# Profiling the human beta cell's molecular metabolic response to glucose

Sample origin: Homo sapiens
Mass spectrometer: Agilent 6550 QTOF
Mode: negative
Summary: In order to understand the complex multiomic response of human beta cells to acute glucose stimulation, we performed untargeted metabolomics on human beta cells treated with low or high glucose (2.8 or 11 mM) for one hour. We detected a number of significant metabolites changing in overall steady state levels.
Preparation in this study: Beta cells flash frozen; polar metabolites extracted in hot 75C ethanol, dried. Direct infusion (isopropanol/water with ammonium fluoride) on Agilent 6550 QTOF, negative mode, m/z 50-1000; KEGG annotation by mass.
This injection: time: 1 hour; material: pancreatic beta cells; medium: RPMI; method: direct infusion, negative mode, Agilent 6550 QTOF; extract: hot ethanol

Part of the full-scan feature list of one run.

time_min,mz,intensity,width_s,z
0.61,502.766,2.6e4,5,-
0.61,630.726,2.5e4,6,3
0.61,646.697,2.5e4,5,-
0.61,444.808,2.5e4,6,-
0.61,378.797,2.5e4,5,-
0.61,254.828,2.5e4,4,-
0.61,370.979,2.4e4,6,-
0.61,510.915,2.4e4,5,-
0.61,376.800,2.4e4,5,-
0.61,320.838,2.4e4,6,3
0.61,731.003,2.4e4,5,-
0.61,596.889,2.3e4,6,-
0.61,357.002,2.3e4,6,-
0.61,432.202,2.3e4,6,-
0.61,266.805,2.3e4,4,-
0.61,662.668,2.2e4,4,-
0.61,520.733,2.2e4,4,-
0.61,568.874,2.2e4,5,-
0.61,572.868,2.2e4,4,-
0.61,484.899,2.1e4,4,-
0.61,336.809,2.1e4,4,-
0.61,270.798,2.1e4,3,-
0.61,644.701,2.1e4,4,-
0.61,755.025,2.1e4,7,-
0.61,846.822,2.0e4,5,-
0.61,594.892,2.0e4,6,-
0.61,456.950,2.0e4,6,-
0.61,458.969,2.0e4,7,-
0.61,526.885,1.9e4,4,-
0.61,848.819,1.9e4,6,-
0.61,788.963,1.9e4,4,-
0.61,334.812,1.9e4,4,-
0.61,880.760,1.9e4,4,-
0.61,680.866,1.9e4,4,-
0.61,530.879,1.9e4,4,-
0.61,418.977,1.8e4,6,-
0.61,394.768,1.8e4,3,-
0.61,729.007,1.8e4,4,-
0.61,325.184,1.8e4,12,-
0.61,556.897,1.7e4,4,-
0.61,689.018,1.7e4,4,-
0.61,352.780,1.7e4,3,-
0.61,588.839,1.7e4,3,-
0.61,638.878,1.7e4,5,-
0.61,678.638,1.7e4,4,-
0.61,636.881,1.7e4,4,-
0.61,430.833,1.6e4,5,-
0.61,420.786,1.6e4,4,-
0.61,95.952,1.5e4,10,-
0.61,374.992,1.5e4,6,-
0.61,862.792,1.5e4,4,-
0.61,722.854,1.5e4,4,-
0.61,898.728,1.5e4,3,-
0.61,598.784,1.4e4,4,-
0.61,770.996,1.4e4,4,-
0.61,706.883,1.4e4,5,-
0.61,116.972,1.2e4,6,-
0.62,136.892,8.8e4,10,-
0.62,344.860,6.9e4,7,-
0.62,520.963,6.8e4,8,-
0.62,901.362,6.6e4,12,-
0.62,454.852,5.4e4,7,-
0.62,470.824,4.9e4,7,-
0.62,386.848,4.7e4,7,-
0.62,486.795,3.8e4,6,-
0.62,428.837,3.7e4,7,-
0.62,76.957,3.6e4,7,-
0.62,604.939,3.1e4,7,-
0.62,646.927,2.8e4,7,-
0.62,362.827,2.8e4,6,-
0.62,628.730,2.8e4,6,3
0.62,488.791,2.6e4,6,-
0.62,220.890,2.5e4,6,-
0.62,614.756,2.3e4,6,-
0.62,620.911,2.2e4,7,-
0.62,864.789,2.1e4,6,-
0.62,472.820,2.0e4,6,-
0.62,404.815,2.0e4,4,-
0.62,704.887,1.9e4,6,-
0.62,388.845,1.9e4,6,-
0.62,496.840,1.9e4,6,-
0.62,454.185,1.8e4,8,-
0.62,772.993,1.8e4,6,-
0.62,896.731,1.7e4,4,-
0.62,512.813,1.7e4,6,-
0.62,664.895,1.7e4,6,-
0.62,518.736,1.7e4,4,-
0.62,108.902,1.7e4,4,-
0.62,548.976,1.6e4,8,-
0.62,678.870,1.6e4,4,-
0.62,446.804,1.6e4,4,-
0.62,648.924,1.6e4,6,-
0.62,660.672,1.6e4,3,-
0.62,418.790,1.5e4,4,-
0.62,648.694,1.4e4,3,-
0.62,720.858,1.4e4,4,-
0.62,246.908,1.3e4,5,-
0.62,462.774,1.3e4,4,-
0.62,528.784,1.3e4,4,-
0.62,242.938,1.2e4,6,-
